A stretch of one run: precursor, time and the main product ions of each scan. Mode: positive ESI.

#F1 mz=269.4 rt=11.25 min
195.3 ... 100, 109.2 ... 29, 167.3 ... 24, 149.3 ... 21, 269.4 ... 21, 237.4 ... 17, 255.4 ... 17, 57.1 ... 15, 151.3 ... 14, 139.2 ... 14, 95.2 ... 14, 191.3 ... 13, 107.2 ... 12, 135.2 ... 12

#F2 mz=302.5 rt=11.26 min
253.4 ... 100, 225.4 ... 32, 235.4 ... 12, 57.1 ... 10, 189.4 ... 7, 135.3 ... 7, 254.4 ... 7, 95.2 ... 6, 173.5 ... 5, 81.2 ... 5

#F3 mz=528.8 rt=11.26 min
159.3 ... 100, 528.9 ... 88, 528.8 ... 63, 479.7 ... 53, 528.8 ... 42, 109.2 ... 41, 103.2 ... 40, 133.2 ... 36, 161.3 ... 35, 81.2 ... 35, 89.1 ... 34, 115.2 ... 33, 123.2 ... 33, 175.3 ... 33

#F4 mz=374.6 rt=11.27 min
275.4 ... 100, 307.5 ... 45, 293.5 ... 24, 276.4 ... 15, 247.4 ... 13, 374.7 ... 12, 94.2 ... 12, 265.4 ... 11, 173.5 ... 9, 308.5 ... 8, 339.6 ... 7, 325.5 ... 7, 229.4 ... 6, 290.4 ... 6

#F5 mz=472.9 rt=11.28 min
472.9 ... 100, 229.4 ... 44, 270.5 ... 41, 88.2 ... 11, 423.6 ... 8, 107.2 ... 8, 472.7 ... 8, 173.5 ... 8, 271.6 ... 6, 472.7 ... 6, 455.7 ... 6, 472.7 ... 5, 173.5 ... 5, 405.6 ... 5

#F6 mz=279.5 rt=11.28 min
279.4 ... 100, 219.3 ... 53, 279.5 ... 21, 220.3 ... 8, 205.3 ... 6, 81.2 ... 4, 173.5 ... 4, 95.2 ... 4, 219.4 ... 4, 107.2 ... 3, 247.4 ... 3, 261.4 ... 3, 145.2 ... 3, 159.3 ... 3

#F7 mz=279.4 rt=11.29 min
220.3 ... 100, 173.5 ... 73, 219.3 ... 71, 248.4 ... 55, 89.1 ... 48, 202.2 ... 43, 119.2 ... 34, 57.1 ... 34, 95.2 ... 32, 239.4 ... 30, 123.2 ... 23, 69.1 ... 22, 239.4 ... 22, 71.2 ... 21

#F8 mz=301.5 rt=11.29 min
255.4 ... 100, 167.3 ... 44, 237.4 ... 26, 219.4 ... 12, 209.4 ... 10, 97.2 ... 9, 201.3 ... 9, 149.3 ... 8, 253.4 ... 8, 113.2 ... 8, 95.2 ... 7, 107.2 ... 7, 301.6 ... 6, 256.4 ... 6

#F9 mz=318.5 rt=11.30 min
255.4 ... 100, 167.3 ... 32, 269.4 ... 28, 237.4 ... 23, 256.4 ... 8, 209.4 ... 8, 219.4 ... 8, 201.3 ... 7, 241.4 ... 5, 173.3 ... 5, 149.3 ... 5, 191.3 ... 5, 107.2 ... 5, 95.2 ... 4

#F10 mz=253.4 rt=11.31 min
167.3 ... 100, 237.4 ... 34, 149.3 ... 17, 97.2 ... 16, 95.2 ... 16, 83.1 ... 16, 125.2 ... 13, 107.2 ... 13, 181.3 ... 10, 93.2 ... 9, 209.4 ... 9, 81.2 ... 8, 67.1 ... 7, 113.2 ... 7

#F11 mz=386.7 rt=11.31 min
99.1 ... 100, 386.7 ... 53, 173.5 ... 12, 95.2 ... 8, 386.7 ... 7, 121.2 ... 6, 133.2 ... 6, 109.2 ... 6, 143.2 ... 6, 337.5 ... 6, 319.5 ... 5, 327.5 ... 5, 369.6 ... 5, 119.2 ... 5

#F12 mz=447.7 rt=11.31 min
137.2 ... 100, 447.7 ... 82, 447.6 ... 42, 447.7 ... 31, 173.5 ... 24, 447.7 ... 22, 415.6 ... 19, 431.7 ... 18, 109.2 ... 17, 413.6 ... 17, 415.7 ... 17, 107.2 ... 16, 133.2 ... 15, 429.7 ... 14

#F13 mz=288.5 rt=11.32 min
288.6 ... 100, 221.4 ... 75, 253.4 ... 44, 193.3 ... 31, 175.3 ... 27, 257.4 ... 22, 288.6 ... 19, 203.3 ... 16, 106.2 ... 16, 239.4 ... 14, 88.2 ... 14, 173.5 ... 13, 271.5 ... 8, 119.2 ... 8

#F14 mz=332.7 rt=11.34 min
165.2 ... 100, 332.7 ... 99, 119.2 ... 76, 95.2 ... 68, 109.2 ... 55, 113.2 ... 28, 129.2 ... 27, 283.5 ... 24, 237.4 ... 22, 123.2 ... 22, 91.1 ... 19, 173.3 ... 19, 81.2 ... 16, 111.2 ... 15

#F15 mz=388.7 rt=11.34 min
261.4 ... 100, 307.5 ... 74, 339.6 ... 38, 275.5 ... 35, 289.5 ... 27, 243.4 ... 26, 121.2 ... 21, 321.5 ... 17, 262.4 ... 17, 225.4 ... 14, 95.2 ... 13, 308.5 ... 13, 111.2 ... 12, 167.3 ... 12

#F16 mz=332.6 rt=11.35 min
95.2 ... 100, 165.2 ... 78, 332.7 ... 77, 119.2 ... 49, 109.2 ... 33, 113.2 ... 32, 332.6 ... 22, 141.2 ... 22, 283.5 ... 20, 91.1 ... 18, 159.3 ... 18, 129.2 ... 17, 237.4 ... 17, 123.2 ... 15

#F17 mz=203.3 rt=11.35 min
203.3 ... 100, 81.2 ... 30, 83.1 ... 23, 161.3 ... 20, 147.2 ... 13, 121.2 ... 11, 55.1 ... 8, 119.2 ... 7, 173.5 ... 7, 185.3 ... 6, 170.3 ... 6, 79.1 ... 6, 133.2 ... 5, 135.2 ... 5

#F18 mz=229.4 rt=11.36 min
130.3 ... 100, 57.1 ... 27, 229.5 ... 27, 95.2 ... 12, 215.4 ... 9, 74.2 ... 8, 81.2 ... 8, 156.3 ... 7, 229.3 ... 7, 151.3 ... 6, 109.2 ... 6, 133.2 ... 5, 83.2 ... 4, 69.1 ... 4

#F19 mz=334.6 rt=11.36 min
115.2 ... 100, 111.2 ... 40, 143.2 ... 37, 161.2 ... 35, 125.2 ... 26, 303.5 ... 25, 129.2 ... 22, 157.3 ... 22, 193.3 ... 18, 173.5 ... 17, 133.2 ... 16, 179.3 ... 14, 97.2 ... 13, 225.4 ... 12

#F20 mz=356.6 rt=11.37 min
158.3 ... 100, 176.3 ... 57, 356.6 ... 49, 307.5 ... 30, 140.2 ... 29, 173.5 ... 26, 289.5 ... 21, 81.2 ... 20, 356.7 ... 19, 123.2 ... 19, 95.2 ... 18, 289.5 ... 16, 109.2 ... 15, 356.6 ... 15

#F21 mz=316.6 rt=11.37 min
267.5 ... 100, 316.6 ... 70, 203.4 ... 13, 239.4 ... 13, 268.5 ... 9, 95.2 ... 9, 316.6 ... 8, 81.2 ... 7, 109.2 ... 7, 249.4 ... 7, 111.2 ... 6, 147.3 ... 6, 121.2 ... 6, 135.3 ... 5

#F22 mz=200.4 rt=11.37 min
200.4 ... 100, 200.3 ... 34, 173.5 ... 25, 130.3 ... 21, 138.1 ... 17, 118.1 ... 14, 144.3 ... 11, 88.2 ... 9, 115.1 ... 7, 159.1 ... 7, 56.0 ... 6, 74.2 ... 6, 159.1 ... 5, 173.5 ... 4

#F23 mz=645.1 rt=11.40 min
145.2 ... 100, 645.1 ... 14, 203.3 ... 7, 146.2 ... 6, 87.1 ... 6, 173.5 ... 5

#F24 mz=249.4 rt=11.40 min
249.4 ... 100, 85.0 ... 79, 189.3 ... 30, 173.5 ... 28, 213.4 ... 28, 126.1 ... 24, 144.1 ... 23, 231.4 ... 22, 133.2 ... 22, 249.4 ... 22, 147.3 ... 20, 59.1 ... 18, 95.2 ... 16, 217.3 ... 16

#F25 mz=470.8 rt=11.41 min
453.8 ... 100, 89.1 ... 81, 133.2 ... 80, 470.9 ... 78, 71.2 ... 42, 270.5 ... 41, 327.5 ... 32, 470.7 ... 32, 470.8 ... 26, 85.2 ... 26, 470.7 ... 22, 421.6 ... 22, 123.2 ... 22, 429.6 ... 21

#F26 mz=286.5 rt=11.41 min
254.5 ... 100, 191.4 ... 14, 95.2 ... 13, 208.4 ... 12, 135.3 ... 10, 109.2 ... 10, 121.2 ... 9, 69.1 ... 9, 209.4 ... 8, 81.2 ... 7, 83.2 ... 6, 152.3 ... 5, 67.1 ... 5, 107.2 ... 5

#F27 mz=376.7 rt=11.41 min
187.3 ... 100, 155.3 ... 91, 173.3 ... 82, 109.2 ... 52, 277.5 ... 40, 203.3 ... 31, 125.2 ... 29, 173.5 ... 28, 309.5 ... 24, 67.1 ... 24, 345.5 ... 24, 327.5 ... 20, 299.5 ... 20, 81.2 ... 18

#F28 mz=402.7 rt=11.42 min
283.5 ... 100, 289.5 ... 45, 402.8 ... 34, 353.6 ... 22, 335.6 ... 20, 307.5 ... 18, 275.5 ... 18, 81.2 ... 17, 317.5 ... 16, 107.2 ... 13, 135.3 ... 13, 385.6 ... 12, 111.2 ... 12, 123.2 ... 12

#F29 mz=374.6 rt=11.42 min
275.4 ... 100, 307.5 ... 86, 265.4 ... 49, 201.3 ... 40, 137.2 ... 38, 293.5 ... 32, 343.6 ... 26, 325.5 ... 24, 308.5 ... 24, 119.2 ... 23, 95.2 ... 22, 173.5 ... 21, 374.7 ... 20, 109.2 ... 17

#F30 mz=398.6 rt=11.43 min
149.2 ... 100, 215.3 ... 83, 105.1 ... 30, 363.5 ... 26, 331.5 ... 18, 349.5 ... 16, 109.2 ... 14, 381.6 ... 14, 325.5 ... 12, 271.4 ... 11, 363.6 ... 11, 133.2 ... 11, 303.5 ... 10, 207.3 ... 10

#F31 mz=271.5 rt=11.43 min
257.4 ... 100, 175.3 ... 45, 221.4 ... 30, 193.4 ... 24, 119.2 ... 21, 95.2 ... 20, 203.3 ... 16, 109.2 ... 14, 137.2 ... 13, 185.3 ... 12, 81.2 ... 11, 93.2 ... 11, 123.2 ... 10, 133.2 ... 10

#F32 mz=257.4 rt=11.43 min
257.4 ... 100, 175.3 ... 82, 193.4 ... 48, 95.2 ... 47, 119.2 ... 46, 221.4 ... 39, 239.4 ... 39, 203.3 ... 29, 109.2 ... 28, 81.2 ... 27, 185.3 ... 26, 93.2 ... 25, 137.2 ... 24, 133.2 ... 22

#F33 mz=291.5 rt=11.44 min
275.5 ... 100, 233.4 ... 98, 275.4 ... 88, 95.2 ... 87, 261.4 ... 83, 173.5 ... 71, 109.2 ... 69, 81.2 ... 65, 121.2 ... 64, 159.3 ... 62, 107.2 ... 61, 69.1 ... 60, 215.4 ... 55, 111.2 ... 54

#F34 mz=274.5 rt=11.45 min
274.5 ... 100, 173.5 ... 13, 234.4 ... 11, 233.4 ... 11, 88.2 ... 9, 256.5 ... 8, 135.2 ... 6, 57.1 ... 6, 173.5 ... 6, 111.2 ... 5, 70.1 ... 5, 243.4 ... 5, 81.2 ... 5, 215.4 ... 5

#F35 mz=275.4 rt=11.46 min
137.2 ... 100, 217.3 ... 69, 171.3 ... 37, 245.4 ... 36, 245.4 ... 35, 123.2 ... 31, 139.2 ... 30, 199.3 ... 30, 111.2 ... 21, 95.2 ... 20, 81.2 ... 20, 173.5 ... 19, 217.4 ... 19, 109.2 ... 16

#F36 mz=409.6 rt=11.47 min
409.6 ... 100, 361.6 ... 49, 173.5 ... 34, 409.7 ... 31, 409.6 ... 25, 173.5 ... 18, 343.5 ... 18, 317.5 ... 17, 333.5 ... 16, 145.2 ... 16, 299.5 ... 15, 109.2 ... 14, 109.2 ... 14, 95.2 ... 14

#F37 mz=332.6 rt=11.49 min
332.7 ... 100, 205.4 ... 72, 237.4 ... 61, 187.3 ... 60, 91.1 ... 33, 240.5 ... 25, 95.2 ... 15, 121.2 ... 15, 81.2 ... 14, 283.5 ... 12, 109.2 ... 11, 189.4 ... 10, 251.4 ... 10, 207.4 ... 8

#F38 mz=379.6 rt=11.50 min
379.6 ... 100, 379.8 ... 52, 379.6 ... 24, 72.2 ... 22, 173.5 ... 11, 319.5 ... 10, 347.5 ... 9, 210.4 ... 9, 363.6 ... 9, 301.5 ... 8, 121.2 ... 8, 250.3 ... 7, 329.5 ... 7, 241.4 ... 6

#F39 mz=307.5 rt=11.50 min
275.4 ... 100, 307.5 ... 95, 247.4 ... 70, 95.2 ... 31, 145.2 ... 28, 81.2 ... 27, 229.4 ... 27, 307.5 ... 26, 121.2 ... 26, 279.5 ... 21, 233.4 ... 21, 161.3 ... 21, 147.2 ... 21, 275.5 ... 21

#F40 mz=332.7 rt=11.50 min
205.4 ... 100, 187.3 ... 87, 332.7 ... 87, 237.4 ... 80, 91.1 ... 32, 95.2 ... 25, 240.5 ... 23, 81.2 ... 23, 121.2 ... 20, 206.4 ... 20, 283.5 ... 17, 238.4 ... 16, 188.3 ... 16, 109.2 ... 15

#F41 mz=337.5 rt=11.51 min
337.5 ... 100, 113.2 ... 41, 305.5 ... 26, 287.4 ... 10, 193.3 ... 8, 179.3 ... 6, 85.1 ... 6, 95.1 ... 5, 306.5 ... 5, 337.6 ... 5, 259.4 ... 5, 123.2 ... 4, 81.2 ... 3, 175.2 ... 3

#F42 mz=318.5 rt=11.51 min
255.4 ... 100, 181.3 ... 27, 237.4 ... 23, 269.4 ... 22, 111.2 ... 13, 209.4 ... 11, 256.4 ... 9, 163.3 ... 6, 191.3 ... 4

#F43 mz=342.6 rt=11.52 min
279.5 ... 100, 275.4 ... 89, 293.5 ... 71, 325.5 ... 66, 229.4 ... 45, 247.4 ... 35, 149.2 ... 35, 191.3 ... 24, 257.4 ... 22, 201.4 ... 19, 311.5 ... 16, 280.5 ... 15, 326.5 ... 12, 276.4 ... 11

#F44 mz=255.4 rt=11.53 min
181.3 ... 100, 111.2 ... 60, 237.4 ... 60, 83.1 ... 35, 255.4 ... 33, 95.2 ... 29, 209.4 ... 23, 163.3 ... 22, 107.2 ... 20, 121.2 ... 20, 81.2 ... 19, 93.2 ... 19, 97.2 ... 15, 69.1 ... 14

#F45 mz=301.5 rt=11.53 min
255.4 ... 100, 181.3 ... 40, 237.4 ... 30, 111.2 ... 27, 209.4 ... 17, 95.2 ... 11, 163.3 ... 10, 81.2 ... 8, 121.2 ... 8, 219.4 ... 8, 173.3 ... 7, 107.2 ... 7, 191.3 ... 7, 83.1 ... 7

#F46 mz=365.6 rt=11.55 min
365.6 ... 100, 173.5 ... 16, 89.1 ... 14, 107.2 ... 13, 365.7 ... 11, 365.6 ... 10, 317.5 ... 8, 149.2 ... 8, 71.2 ... 8, 121.2 ... 8, 109.2 ... 8, 119.2 ... 8, 69.1 ... 8, 333.5 ... 8

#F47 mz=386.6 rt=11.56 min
287.4 ... 100, 173.5 ... 74, 305.5 ... 71, 337.5 ... 57, 319.5 ... 43, 109.2 ... 39, 95.2 ... 36, 386.7 ... 33, 81.2 ... 33, 93.2 ... 33, 107.2 ... 32, 319.5 ... 30, 277.4 ... 28, 133.2 ... 28

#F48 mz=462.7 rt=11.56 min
462.7 ... 100, 462.8 ... 100, 413.6 ... 99, 445.7 ... 95, 445.7 ... 90, 413.6 ... 75, 462.7 ... 72, 427.7 ... 67, 133.2 ... 66, 123.2 ... 63, 109.2 ... 56, 367.6 ... 56, 179.3 ... 55, 159.3 ... 54

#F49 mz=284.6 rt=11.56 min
235.4 ... 100, 284.6 ... 81, 207.4 ... 19, 189.4 ... 15, 271.5 ... 11, 173.5 ... 11, 253.4 ... 10, 217.4 ... 10, 95.2 ... 9, 109.2 ... 7, 137.2 ... 7, 133.2 ... 7, 81.2 ... 7, 119.2 ... 6

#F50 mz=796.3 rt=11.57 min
796.3 ... 100, 173.5 ... 55, 412.4 ... 6, 697.9 ... 5, 474.0 ... 5, 271.0 ... 5, 790.2 ... 5, 195.0 ... 4, 155.3 ... 4, 162.6 ... 4, 170.9 ... 4, 140.4 ... 4, 136.5 ... 3, 103.5 ... 3

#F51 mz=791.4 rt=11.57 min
117.2 ... 100, 175.3 ... 76, 791.4 ... 42, 233.4 ... 36, 173.5 ... 22, 291.5 ... 21, 115.2 ... 13, 775.3 ... 11, 349.6 ... 11, 774.3 ... 9, 158.3 ... 8, 605.4 ... 7, 118.2 ... 7, 310.6 ... 7

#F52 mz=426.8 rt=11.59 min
89.1 ... 100, 409.7 ... 94, 133.2 ... 62, 283.5 ... 39, 173.5 ... 39, 71.2 ... 38, 410.7 ... 23, 85.2 ... 22, 177.3 ... 18, 215.4 ... 14, 81.2 ... 14, 377.6 ... 13, 109.2 ... 13, 101.2 ... 10

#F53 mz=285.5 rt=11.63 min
235.4 ... 100, 189.4 ... 28, 253.4 ... 22, 207.4 ... 15, 133.2 ... 14, 217.4 ... 12, 271.5 ... 9, 267.5 ... 8, 119.2 ... 6, 147.3 ... 6, 95.2 ... 5, 109.2 ... 5, 151.3 ... 5, 199.3 ... 5

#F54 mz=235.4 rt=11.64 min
235.4 ... 100, 189.4 ... 59, 133.2 ... 55, 95.2 ... 29, 119.2 ... 29, 217.4 ... 28, 81.2 ... 25, 123.2 ... 22, 67.1 ... 22, 207.4 ... 21, 137.2 ... 20, 91.1 ... 20, 151.3 ... 19, 109.2 ... 19

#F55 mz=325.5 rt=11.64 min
209.3 ... 100, 237.3 ... 89, 269.4 ... 29, 293.5 ... 11, 293.5 ... 10, 325.5 ... 10, 153.2 ... 9, 83.2 ... 7, 210.3 ... 7, 238.4 ... 7, 191.3 ... 7, 111.2 ... 6, 181.2 ... 6, 189.3 ... 5

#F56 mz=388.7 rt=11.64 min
289.5 ... 100, 321.5 ... 38, 307.5 ... 22, 290.5 ... 20, 261.4 ... 13, 347.5 ... 8, 339.6 ... 8, 279.5 ... 8, 322.5 ... 7, 95.2 ... 7, 353.6 ... 6, 388.7 ... 6, 243.4 ... 5, 121.2 ... 5

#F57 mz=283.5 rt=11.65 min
109.2 ... 100, 95.2 ... 91, 283.5 ... 77, 163.3 ... 66, 107.2 ... 63, 71.2 ... 60, 57.1 ... 57, 123.2 ... 56, 121.2 ... 51, 205.4 ... 51, 135.2 ... 50, 233.4 ... 49, 149.2 ... 47, 153.2 ... 46

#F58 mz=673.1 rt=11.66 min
313.6 ... 100, 331.6 ... 46, 314.6 ... 25, 239.5 ... 19, 173.5 ... 12, 332.6 ... 11, 95.2 ... 8, 85.1 ... 6, 109.2 ... 5, 91.1 ... 5, 145.2 ... 5, 81.2 ... 4, 127.2 ... 4, 83.2 ... 4

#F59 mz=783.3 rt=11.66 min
783.3 ... 100, 621.1 ... 91, 622.1 ... 60, 290.5 ... 24, 313.6 ... 15, 173.5 ... 13, 173.5 ... 12, 382.6 ... 12, 308.5 ... 10, 364.6 ... 5

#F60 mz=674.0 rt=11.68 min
314.6 ... 100, 313.6 ... 74, 173.5 ... 50, 674.0 ... 44, 331.6 ... 42, 332.6 ... 41, 239.5 ... 22, 173.5 ... 19, 95.2 ... 18, 240.5 ... 16, 109.2 ... 13, 315.6 ... 12, 127.2 ... 10, 81.2 ... 8

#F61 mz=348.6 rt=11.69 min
143.2 ... 100, 129.2 ... 74, 175.3 ... 69, 111.2 ... 65, 157.2 ... 47, 69.1 ... 47, 125.2 ... 44, 125.2 ... 42, 203.3 ... 37, 189.3 ... 32, 317.5 ... 26, 97.2 ... 26, 83.2 ... 25, 143.2 ... 24

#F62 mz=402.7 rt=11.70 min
321.5 ... 100, 275.5 ... 61, 353.6 ... 37, 303.5 ... 26, 335.6 ... 20, 402.7 ... 20, 322.5 ... 18, 135.3 ... 15, 121.2 ... 15, 257.4 ... 13, 289.5 ... 12, 276.5 ... 12, 109.2 ... 12, 81.2 ... 11

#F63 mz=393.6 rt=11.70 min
393.6 ... 100, 393.7 ... 19, 173.5 ... 11, 195.3 ... 8, 345.5 ... 7, 361.6 ... 6, 301.5 ... 6, 107.2 ... 5, 121.2 ... 5, 317.5 ... 5, 315.5 ... 5, 95.2 ... 5, 333.5 ... 4, 345.5 ... 4

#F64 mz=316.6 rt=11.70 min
267.5 ... 100, 239.4 ... 26, 270.4 ... 22, 249.4 ... 20, 252.4 ... 14, 268.5 ... 11, 182.3 ... 10, 95.2 ... 7, 121.2 ... 7, 316.6 ... 6, 107.2 ... 6, 81.2 ... 6, 285.4 ... 6, 203.4 ... 5

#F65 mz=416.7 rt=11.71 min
416.8 ... 100, 136.2 ... 96, 303.5 ... 37, 367.6 ... 20, 349.6 ... 18, 416.8 ... 16, 109.2 ... 16, 289.5 ... 14, 95.2 ... 14, 297.6 ... 14, 283.5 ... 14, 321.6 ... 13, 173.5 ... 13, 416.6 ... 12

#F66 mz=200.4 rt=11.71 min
200.4 ... 100, 200.3 ... 34, 173.5 ... 31, 88.2 ... 16, 118.1 ... 13, 57.1 ... 12, 102.2 ... 9, 138.1 ... 8, 56.0 ... 8, 159.1 ... 7, 74.1 ... 5, 115.1 ... 5, 74.2 ... 4, 81.2 ... 4

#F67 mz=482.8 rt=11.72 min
285.5 ... 100, 303.6 ... 39, 211.4 ... 29, 283.5 ... 22, 173.5 ... 21, 133.2 ... 17, 286.5 ... 15, 89.1 ... 15, 95.2 ... 15, 433.7 ... 12, 109.2 ... 12, 447.7 ... 9, 71.2 ... 8, 447.7 ... 8

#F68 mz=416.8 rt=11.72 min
416.8 ... 100, 136.2 ... 87, 303.5 ... 20, 289.5 ... 12, 367.6 ... 11, 95.2 ... 10, 283.5 ... 10, 271.5 ... 9, 321.6 ... 9, 349.6 ... 9, 109.2 ... 9, 416.8 ... 8, 121.2 ... 8, 416.6 ... 8

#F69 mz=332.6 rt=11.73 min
269.4 ... 100, 181.3 ... 28, 283.5 ... 22, 251.4 ... 21, 270.4 ... 12, 223.4 ... 10, 121.2 ... 5, 255.4 ... 5, 163.3 ... 4, 233.4 ... 4

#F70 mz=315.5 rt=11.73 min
269.4 ... 100, 251.4 ... 65, 181.3 ... 54, 267.5 ... 28, 223.4 ... 19, 233.4 ... 12, 109.2 ... 11, 95.2 ... 11, 125.2 ... 11, 121.2 ... 10, 97.2 ... 10, 113.2 ... 10, 255.4 ... 9, 187.3 ... 9

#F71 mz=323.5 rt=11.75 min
291.4 ... 100, 263.4 ... 93, 291.5 ... 47, 283.5 ... 32, 323.5 ... 27, 273.5 ... 19, 165.3 ... 18, 292.5 ... 13, 207.3 ... 11, 109.2 ... 11, 264.4 ... 10, 249.4 ... 10, 137.2 ... 10, 323.5 ... 9

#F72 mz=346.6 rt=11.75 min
95.2 ... 100, 109.2 ... 83, 297.5 ... 58, 251.4 ... 40, 173.3 ... 31, 81.2 ... 27, 113.2 ... 21, 123.2 ... 19, 83.2 ... 18, 141.2 ... 18, 129.2 ... 18, 219.4 ... 16, 173.5 ... 16, 121.2 ... 15

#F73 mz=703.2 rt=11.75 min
145.2 ... 100, 173.5 ... 12, 703.2 ... 11, 146.2 ... 9, 87.1 ... 8

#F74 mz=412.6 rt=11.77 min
149.2 ... 100, 229.4 ... 77, 105.1 ... 27, 163.2 ... 23, 215.3 ... 14, 115.2 ... 11, 381.6 ... 10, 150.2 ... 8, 173.5 ... 8, 133.2 ... 8, 173.5 ... 7, 412.6 ... 6, 111.2 ... 6, 345.5 ... 6

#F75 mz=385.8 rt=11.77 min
324.6 ... 100, 385.8 ... 22, 325.7 ... 20, 319.5 ... 6, 385.6 ... 6, 109.2 ... 6, 303.5 ... 5, 173.5 ... 5, 337.5 ... 5, 81.2 ... 4, 305.5 ... 4

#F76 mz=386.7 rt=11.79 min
325.7 ... 100, 319.5 ... 39, 386.6 ... 31, 173.5 ... 31, 386.8 ... 29, 109.2 ... 29, 337.5 ... 26, 337.6 ... 25, 95.2 ... 25, 305.5 ... 22, 170.3 ... 21, 351.6 ... 21, 319.5 ... 20, 123.2 ... 19

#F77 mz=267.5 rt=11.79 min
99.1 ... 100, 267.5 ... 67, 235.4 ... 47, 137.2 ... 40, 189.4 ... 38, 133.2 ... 27, 57.1 ... 27, 249.4 ... 25, 95.2 ... 22, 217.4 ... 20, 119.2 ... 18, 147.3 ... 15, 81.2 ... 15, 267.4 ... 14

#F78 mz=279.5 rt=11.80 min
279.4 ... 100, 219.3 ... 52, 247.4 ... 16, 201.2 ... 15, 279.5 ... 12, 279.5 ... 11, 109.2 ... 8, 220.3 ... 7, 95.2 ... 7, 201.4 ... 6, 81.2 ... 6, 205.3 ... 6, 137.2 ... 6, 121.2 ... 5

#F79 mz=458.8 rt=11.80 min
359.6 ... 100, 391.6 ... 54, 458.7 ... 49, 409.7 ... 45, 458.7 ... 35, 109.2 ... 34, 95.2 ... 33, 441.7 ... 32, 121.2 ... 32, 441.7 ... 31, 427.6 ... 30, 81.2 ... 28, 423.7 ... 27, 135.3 ... 25

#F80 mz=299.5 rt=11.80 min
267.5 ... 100, 249.4 ... 75, 221.4 ... 42, 81.2 ... 38, 151.3 ... 34, 99.2 ... 31, 95.2 ... 30, 203.4 ... 28, 109.2 ... 26, 69.1 ... 24, 137.2 ... 19, 71.2 ... 18, 239.4 ... 15, 147.3 ... 15

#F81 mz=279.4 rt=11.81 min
279.4 ... 100, 219.3 ... 34, 201.2 ... 11, 279.5 ... 11, 247.4 ... 9, 279.5 ... 8, 137.2 ... 6, 109.2 ... 6, 95.2 ... 5, 81.2 ... 4, 121.2 ... 3, 201.4 ... 3, 219.4 ... 3, 67.1 ... 3

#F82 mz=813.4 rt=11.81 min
313.6 ... 100, 552.1 ... 35, 553.1 ... 30, 314.6 ... 28, 539.8 ... 15, 173.5 ... 8, 540.8 ... 8, 239.5 ... 8, 465.7 ... 7, 95.2 ... 4

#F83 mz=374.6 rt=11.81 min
293.5 ... 100, 307.5 ... 59, 307.5 ... 58, 339.6 ... 46, 275.4 ... 43, 95.2 ... 43, 325.5 ... 40, 289.5 ... 39, 81.2 ... 37, 109.2 ... 36, 265.4 ... 35, 173.5 ... 34, 247.4 ... 30, 261.4 ... 29

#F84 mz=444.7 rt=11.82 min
345.5 ... 100, 377.6 ... 79, 444.8 ... 63, 444.7 ... 39, 167.2 ... 30, 121.2 ... 30, 95.2 ... 26, 109.2 ... 25, 444.7 ... 24, 317.4 ... 23, 109.2 ... 23, 81.2 ... 22, 409.7 ... 22, 395.6 ... 21

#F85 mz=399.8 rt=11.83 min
296.6 ... 100, 359.6 ... 20, 297.6 ... 18, 399.6 ... 5, 109.2 ... 5, 399.6 ... 4, 173.5 ... 4

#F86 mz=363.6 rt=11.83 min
299.6 ... 100, 235.4 ... 90, 217.4 ... 82, 363.6 ... 63, 95.2 ... 58, 69.1 ... 46, 97.2 ... 45, 363.6 ... 43, 81.2 ... 42, 109.2 ... 40, 137.2 ... 39, 133.2 ... 32, 257.4 ... 31, 363.7 ... 30

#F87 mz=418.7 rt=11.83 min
337.5 ... 100, 201.3 ... 89, 369.6 ... 62, 153.2 ... 57, 167.3 ... 54, 213.3 ... 51, 111.2 ... 44, 129.2 ... 41, 195.3 ... 37, 227.4 ... 35, 401.6 ... 32, 181.3 ... 31, 181.3 ... 30, 241.4 ... 29

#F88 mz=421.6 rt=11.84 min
421.7 ... 100, 421.6 ... 44, 109.2 ... 11, 405.6 ... 11, 173.3 ... 11, 95.2 ... 11, 345.5 ... 10, 373.6 ... 10, 135.3 ... 9, 389.6 ... 9, 355.5 ... 9, 93.2 ... 8, 129.2 ... 8, 135.2 ... 7

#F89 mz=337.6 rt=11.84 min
273.5 ... 100, 119.2 ... 22, 161.3 ... 15, 305.5 ... 15, 274.5 ... 14, 245.4 ... 13, 133.2 ... 10, 337.5 ... 5, 255.4 ... 4, 105.2 ... 4

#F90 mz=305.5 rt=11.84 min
273.5 ... 100, 119.2 ... 30, 305.5 ... 26, 305.6 ... 24, 161.3 ... 18, 245.4 ... 15, 133.2 ... 14, 105.2 ... 12, 305.5 ... 10, 173.5 ... 9, 143.2 ... 8, 274.5 ... 7, 131.2 ... 7, 245.4 ... 6

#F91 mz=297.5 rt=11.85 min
279.5 ... 100, 109.2 ... 90, 95.2 ... 40, 137.2 ... 40, 149.3 ... 36, 69.1 ... 32, 121.2 ... 24, 265.4 ... 22, 233.5 ... 22, 139.2 ... 22, 111.2 ... 21, 123.2 ... 21, 81.2 ... 21, 261.5 ... 19

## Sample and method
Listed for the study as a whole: Synechococcus, environmental samples
Mass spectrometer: Orbitrap ID-X
Extract: PPL solid-phase extraction
Method: Orbitrap ID-X, positive mode, MS2
Dataset: DOM Interlab-LCMS 2021 - lab13
Tags: DOM, Interlab study
Repository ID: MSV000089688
